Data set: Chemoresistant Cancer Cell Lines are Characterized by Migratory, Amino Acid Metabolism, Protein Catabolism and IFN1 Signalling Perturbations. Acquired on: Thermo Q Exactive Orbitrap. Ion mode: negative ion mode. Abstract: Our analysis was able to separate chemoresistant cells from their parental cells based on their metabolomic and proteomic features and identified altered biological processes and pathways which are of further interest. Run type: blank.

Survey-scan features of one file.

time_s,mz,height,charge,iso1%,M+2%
588,96.969,1.4e6,-,-,-
591,189.864,1.2e6,-,-,-
592,274.801,1.3e6,-,-,-
600,89.024,1.7e6,1,6,-
601,207.830,2.8e7,-,-,-
605,96.935,4.1e6,-,-,-
606,187.866,5.1e6,-,-,-
610,89.024,1.6e6,-,-,-
619,283.801,1.3e6,-,-,-
627,96.935,3.8e6,-,-,-
632,96.935,4.0e6,-,-,-
642,89.024,1.5e6,-,-,-
650,96.935,3.9e6,-,-,-
677,96.935,3.7e6,-,-,-
690,96.935,3.3e6,-,-,-
695,96.935,3.0e6,-,-,-
698,159.886,2.0e6,-,-,-
698,259.782,1.3e6,-,-,-
699,96.935,3.2e6,-,-,-
699,161.884,1.5e6,-,-,-
700,89.024,1.9e6,-,-,-
707,96.935,3.2e6,-,-,-
718,89.024,1.8e6,-,-,-
736,96.935,2.7e6,-,-,-
740,96.935,2.9e6,-,-,-
741,532.451,2.4e6,-,-,-
741,534.448,1.3e6,-,-,-
741,432.555,1.1e6,-,-,-
742,336.654,1.6e6,-,-,-
743,526.458,1.4e6,-,-,-
750,430.558,1.1e6,-,-,-
754,100.985,2.9e6,-,-,-
754,89.024,1.6e6,-,-,-
763,100.985,5.0e6,-,-,-
766,330.662,5.8e6,-,-,-
770,100.985,6.7e6,-,-,-
770,89.024,1.8e6,-,-,-
773,238.756,2.2e6,-,-,-
780,100.985,1.0e7,-,-,-
781,89.024,1.8e6,-,-,-
786,100.985,1.4e7,-,-,-
802,100.985,2.6e7,-,-,-
802,138.860,1.9e6,-,-,-
813,134.865,3.8e7,-,-,-
813,132.868,3.4e7,-,-,-
816,136.863,1.3e7,-,-,-
819,100.985,3.8e7,-,-,-
821,96.988,9.9e5,-,-,-
831,100.985,4.6e7,-,-,-
845,100.985,5.2e7,-,-,-
845,94.980,1.8e6,-,-,-
858,789.782,1.1e6,-,-,-
862,100.985,6.0e7,-,-,-
863,580.816,9.2e5,-,-,-
864,96.988,1.9e6,-,-,-
865,228.908,9.6e5,-,-,-
870,315.401,9.4e5,-,-,-
872,100.985,6.5e7,-,-,-
872,723.457,9.6e5,-,-,-
874,851.778,9.1e5,-,-,-
874,838.058,9.1e5,-,-,-
878,864.727,1.4e6,-,-,-
879,745.814,1.1e6,-,-,-
881,831.770,9.2e5,-,-,-
881,602.306,9.1e5,-,-,-
888,278.797,9.5e5,-,-,-
889,168.973,1.1e6,-,-,-
890,313.917,1.9e6,-,-,-
891,100.985,7.0e7,-,-,-
891,276.799,1.6e6,-,-,-
891,751.451,1.3e6,-,-,-
891,966.760,9.9e5,-,-,-
891,421.378,9.1e5,-,-,-
894,884.753,1.0e6,-,-,-
895,100.985,7.1e7,-,-,-
895,716.129,1.1e6,-,-,-
895,294.868,9.9e5,-,-,-
896,94.980,1.8e6,-,-,-
896,150.962,1.0e6,-,-,-
896,622.315,9.6e5,-,-,-
896,608.850,9.1e5,-,-,-
897,228.908,1.4e6,-,-,-
897,323.905,9.7e5,-,-,-
899,652.817,3.4e6,-,-,-
899,702.789,1.3e6,-,-,-
899,642.324,1.0e6,-,-,-
899,774.749,9.5e5,-,-,-
899,717.444,9.1e5,-,-,-
904,274.801,1.5e6,-,-,-
906,560.817,1.3e6,-,-,-
907,652.811,3.1e6,-,-,-
908,558.342,1.1e6,-,-,-
908,708.802,1.5e6,-,-,-
908,772.744,9.9e5,-,-,-
909,703.824,1.2e6,-,-,-
910,988.742,1.1e6,-,-,-
910,844.076,9.9e5,-,-,-
911,228.908,1.4e6,-,-,-
911,1037.654,1.0e6,-,-,-
912,206.949,4.6e7,-,-,-
912,189.942,3.8e6,-,-,-
912,96.988,2.2e6,-,-,-
915,664.306,9.6e5,2,67,-
916,163.963,1.9e6,-,-,-
916,767.798,1.2e6,-,-,-
916,760.091,9.4e5,-,-,-
917,569.333,1.1e6,-,-,-
918,684.108,1.2e6,-,-,-
918,207.953,1.6e6,-,-,-
918,653.316,1.0e6,-,-,-
918,692.832,1.0e6,-,-,-
920,295.906,6.5e6,-,-,-
920,228.955,4.4e6,-,-,-
920,580.816,1.4e6,-,-,-
920,208.954,1.1e6,-,-,-
921,652.818,4.4e6,-,-,-
921,441.863,2.7e6,-,-,-
921,96.988,2.1e6,-,-,-
921,745.814,1.6e6,-,-,-
921,167.960,1.5e6,-,-,-
921,829.797,1.4e6,-,-,-
921,655.288,1.2e6,-,-,-
921,569.834,1.2e6,-,-,-
921,516.351,1.1e6,2,71,-
921,418.903,1.1e6,-,-,-
921,772.742,9.4e5,-,-,-
922,100.985,8.2e7,-,-,-
922,1050.741,1.4e6,-,-,-
922,748.289,9.7e5,-,-,-
923,928.713,1.6e6,-,-,-
923,844.075,1.1e6,-,-,-
923,764.787,9.7e5,-,-,-
924,524.868,3.6e6,-,-,-
924,725.805,2.5e6,-,-,-
924,723.456,1.4e6,-,-,-
924,273.925,1.3e6,-,-,-
924,831.768,1.0e6,-,-,-
924,704.105,1.0e6,-,-,-
924,577.850,9.2e5,-,-,-
925,840.787,2.0e6,-,-,-
925,972.679,1.7e6,-,-,-
925,256.926,1.6e6,-,-,-
925,752.766,1.1e6,-,-,-
926,96.988,2.2e6,-,-,-
926,1003.667,2.0e6,-,-,-
926,722.142,9.7e5,-,-,-
927,246.942,3.7e6,-,-,-
927,873.762,1.8e6,-,-,-
927,675.297,9.4e5,-,-,-
927,782.075,9.1e5,-,-,-
928,708.803,1.4e6,-,-,-
928,948.723,1.2e6,-,-,-
928,729.470,9.7e5,-,-,-
929,390.378,2.0e6,-,-,-
929,968.735,1.2e6,-,-,-
929,836.747,1.1e6,-,-,-
929,931.189,1.0e6,-,-,-
929,878.207,1.0e6,-,-,-
929,737.299,9.9e5,-,-,-
929,676.113,9.7e5,-,-,-
929,781.261,9.5e5,-,-,-
930,689.450,1.3e6,-,-,-
930,315.401,1.1e6,-,-,-
930,754.416,9.9e5,-,-,-
930,935.761,9.8e5,-,-,-
931,928.714,2.0e6,-,-,-
931,792.242,1.5e6,2,62,-
931,1015.672,1.5e6,-,-,-
931,655.789,9.7e5,-,-,-
932,441.889,1.7e6,-,-,-
932,186.972,1.2e6,-,-,-
933,756.805,1.8e6,-,-,-
935,140.978,1.5e7,1,3,-
935,588.841,2.6e6,-,-,-
935,913.779,1.3e6,-,-,-
935,622.316,1.3e6,-,-,-
935,692.833,1.0e6,-,-,-
936,548.825,1.9e6,-,-,-
936,909.709,1.4e6,-,-,-
937,632.794,9.1e6,1,9,-
937,335.899,5.3e6,-,-,-
937,789.782,3.4e6,-,-,-
937,833.741,2.9e6,-,-,-
937,560.816,1.9e6,-,-,-
937,228.908,1.3e6,-,-,-
937,103.412,9.7e5,-,-,-
937,188.939,1.3e8,-,-,-
937,296.906,2.5e6,-,-,-
937,337.396,1.3e6,-,-,-
937,676.110,1.1e6,-,-,-
938,229.935,5.3e6,-,-,-
938,648.116,1.9e6,-,-,-
938,1116.635,1.6e6,-,-,-
938,661.450,1.4e6,-,-,-
938,664.307,1.4e6,-,-,-
938,505.361,9.6e5,-,-,-
938,931.189,9.1e5,-,-,-
939,100.985,8.5e7,-,-,-
939,895.740,1.4e6,-,-,-
939,717.445,1.2e6,-,-,-
939,878.207,1.1e6,-,-,-
939,294.937,1.1e6,-,-,-
939,1160.627,9.4e5,-,-,-
939,810.069,9.3e5,-,-,-
939,750.261,9.1e5,-,-,-
940,367.881,7.2e7,-,-,-
940,809.787,2.4e6,-,-,-
940,864.732,2.1e6,-,-,-
940,723.457,1.9e6,-,-,-
940,966.760,1.6e6,-,-,-
940,708.804,1.3e6,-,-,-
940,463.870,1.3e6,-,-,-
941,314.899,1.0e7,-,-,-
941,754.080,3.1e6,-,-,-
941,866.715,2.7e6,-,-,-
941,893.768,1.9e6,-,-,-
941,961.688,1.3e6,-,-,-
941,831.770,1.1e6,-,-,-
942,368.383,7.1e6,-,-,-
942,613.798,5.0e6,-,-,-
942,402.870,4.2e6,-,-,-
942,716.130,1.5e6,-,-,-
943,838.056,2.0e6,-,-,-
943,667.466,1.5e6,-,-,-
943,314.917,1.4e6,-,-,-
943,732.426,1.3e6,-,-,-
943,774.749,1.1e6,-,-,-
943,745.435,1.1e6,-,-,-
943,683.765,9.4e5,-,-,-
944,672.823,2.7e6,-,-,-
944,480.852,1.1e6,-,-,-
945,612.795,5.7e7,-,-,-
945,1098.651,4.6e6,-,-,-
945,760.750,3.5e6,-,-,-
945,560.315,2.3e6,-,-,-
945,778.788,1.8e6,-,-,-
945,701.473,1.7e6,-,-,-
945,688.135,1.5e6,-,-,-
945,760.093,1.4e6,-,-,-
945,937.732,1.1e6,-,-,-
946,336.895,1.1e7,-,-,-
946,931.691,2.5e6,-,-,-
946,666.279,2.5e6,-,-,-
946,580.315,2.3e6,-,-,-
946,686.278,2.3e6,-,-,-
946,190.943,2.2e6,-,-,-
946,355.919,1.4e6,-,-,-
946,505.361,9.6e5,-,-,-
946,695.800,9.4e5,-,-,-
946,166.957,4.8e7,-,-,-
946,590.813,8.9e6,-,-,-
946,683.438,4.8e6,-,-,-
946,507.834,3.7e6,-,-,-
946,707.768,3.7e6,-,-,-
946,145.978,1.9e6,-,-,-
946,708.270,1.5e6,-,-,-
946,997.760,1.2e6,-,-,-
946,759.280,9.2e5,-,-,-
947,400.867,2.0e8,-,-,-
947,228.931,1.9e8,-,-,-
947,294.903,1.5e8,-,-,-
947,440.859,4.3e7,-,-,-
947,665.777,1.4e7,-,-,-
947,908.705,8.7e6,-,-,-
947,610.823,6.1e6,-,-,-
947,877.705,4.6e6,-,-,-
947,749.759,3.9e6,-,-,-
947,739.759,1.7e6,-,-,-
947,917.721,1.6e6,-,-,-
947,454.351,1.5e6,-,-,-
947,992.686,1.5e6,-,-,-
947,486.854,1.3e6,-,-,-
947,558.342,1.3e6,-,-,-
947,168.961,1.3e6,-,-,-
947,139.994,9.7e5,-,-,-
947,812.262,9.6e5,-,-,-
948,122.967,5.3e7,-,-,-
948,389.876,1.7e7,-,-,-
948,791.740,6.6e6,-,-,-
948,897.704,4.5e6,-,-,-
948,811.759,2.6e6,-,-,-
948,143.991,1.5e6,-,-,-
948,379.387,1.1e6,-,-,-
948,245.958,1.0e6,-,-,-
949,440.886,1.7e7,-,-,-
949,557.840,5.8e6,-,-,-
949,652.818,4.7e6,-,-,-
949,504.859,4.5e6,-,-,-
949,325.903,4.3e6,-,-,-
949,409.885,2.4e6,-,-,-
949,906.732,2.2e6,-,-,-
949,703.824,1.8e6,-,-,-
949,872.071,1.5e6,-,-,-
949,751.451,1.4e6,-,-,-
949,919.696,1.3e6,-,-,-
949,577.850,1.2e6,-,-,-
949,711.432,1.1e6,-,-,-
949,680.809,9.5e5,-,-,-
950,100.985,8.8e7,1,2,-
950,144.975,8.6e7,-,-,-
950,272.921,2.7e7,-,-,-
950,401.870,1.1e7,-,-,-
950,526.838,9.4e6,-,-,-
950,747.787,4.0e6,-,-,-
950,96.988,2.5e6,-,-,-
950,508.835,2.4e6,-,-,-
950,185.971,1.9e6,-,-,-
950,547.826,1.5e6,-,-,-
950,845.727,1.4e6,-,-,-
950,146.979,1.4e6,-,-,-
951,401.369,8.8e6,-,-,-
951,771.741,7.9e6,-,-,-
951,800.769,2.8e6,-,-,-
951,714.815,2.4e6,-,-,-
951,875.732,1.7e6,-,-,-
951,704.106,1.5e6,-,-,-
951,682.123,1.5e6,-,-,-
951,767.799,1.2e6,-,-,-
951,764.791,1.1e6,-,-,-
951,1019.742,1.1e6,-,-,-
951,642.324,9.6e5,-,-,-
952,506.831,5.2e7,-,-,-
952,312.914,4.2e7,-,-,-
952,356.903,1.8e7,-,-,-
952,348.387,9.6e6,-,-,-
952,641.823,3.4e6,-,-,-
952,614.799,2.5e6,-,-,-
952,124.001,2.2e6,-,-,-
952,853.750,1.8e6,-,-,-
952,535.859,1.7e6,-,-,-
952,717.288,1.3e6,-,-,-
952,915.750,1.2e6,-,-,-
952,829.419,1.2e6,-,-,-
953,546.820,1.7e7,-,-,-
953,453.849,8.8e6,-,-,-
953,802.740,6.3e6,-,-,-
953,663.805,4.7e6,-,-,-
953,630.832,3.7e6,-,-,-
953,767.414,3.5e6,-,-,-
953,493.868,2.6e6,-,-,-
953,789.402,2.6e6,-,-,-
953,483.865,1.3e6,-,-,-
953,684.315,1.0e6,-,-,-
954,621.814,6.9e6,-,-,-
954,183.984,5.1e6,-,-,-
954,599.832,4.1e6,-,-,-
954,451.876,3.2e6,-,-,-
954,822.752,2.9e6,-,-,-
954,798.796,2.0e6,-,-,-
954,972.679,1.6e6,-,-,-
954,745.815,1.3e6,-,-,-
955,100.985,8.7e7,-,-,-
955,462.867,1.4e7,-,-,-
955,579.812,1.2e7,-,-,-
955,1036.651,6.4e6,-,-,-
955,145.983,6.1e6,-,-,-
955,420.878,5.6e6,-,-,-
955,719.762,2.4e6,-,-,-
955,379.888,1.9e6,-,-,-
955,633.298,1.8e6,-,-,-
955,862.770,1.8e6,-,-,-
955,739.426,1.6e6,-,-,-
955,538.333,1.3e6,-,-,-
955,664.307,1.2e6,-,-,-
956,970.686,2.6e6,-,-,-
956,611.324,1.2e6,-,-,-
956,926.745,1.1e6,-,-,-
956,773.430,1.0e6,-,-,-
956,654.786,7.5e6,-,-,-
956,311.930,6.1e6,-,-,-
956,732.092,3.0e6,-,-,-
956,746.754,1.5e6,-,-,-
956,817.396,1.4e6,-,-,-
956,357.907,1.3e6,-,-,-
956,745.437,1.3e6,-,-,-
956,909.709,1.1e6,-,-,-
957,1014.669,8.9e6,-,-,-
957,738.758,8.7e6,1,20,-
957,515.849,7.0e6,1,13,-
957,537.831,6.1e6,-,-,-
957,495.840,5.5e6,-,-,-
957,683.817,3.9e6,-,-,-
957,377.901,3.5e6,-,-,-
957,695.463,1.5e6,3,74,-
957,569.333,1.5e6,-,-,-
957,190.955,1.5e6,-,-,-
957,432.870,1.4e6,-,-,-
957,653.316,1.1e6,-,-,-
957,961.688,1.1e6,-,-,-
957,439.902,1.1e6,-,-,-
957,940.080,9.1e5,-,-,-
958,930.688,1.8e7,-,-,-
958,825.727,4.4e6,-,-,-
958,738.111,2.7e6,-,-,-
958,161.976,1.7e6,-,-,-
958,864.735,1.6e6,-,-,-
958,695.306,1.4e6,2,82,-
959,165.973,3.6e6,-,-,-
959,727.778,2.6e6,-,-,-
959,686.779,1.6e6,-,-,-
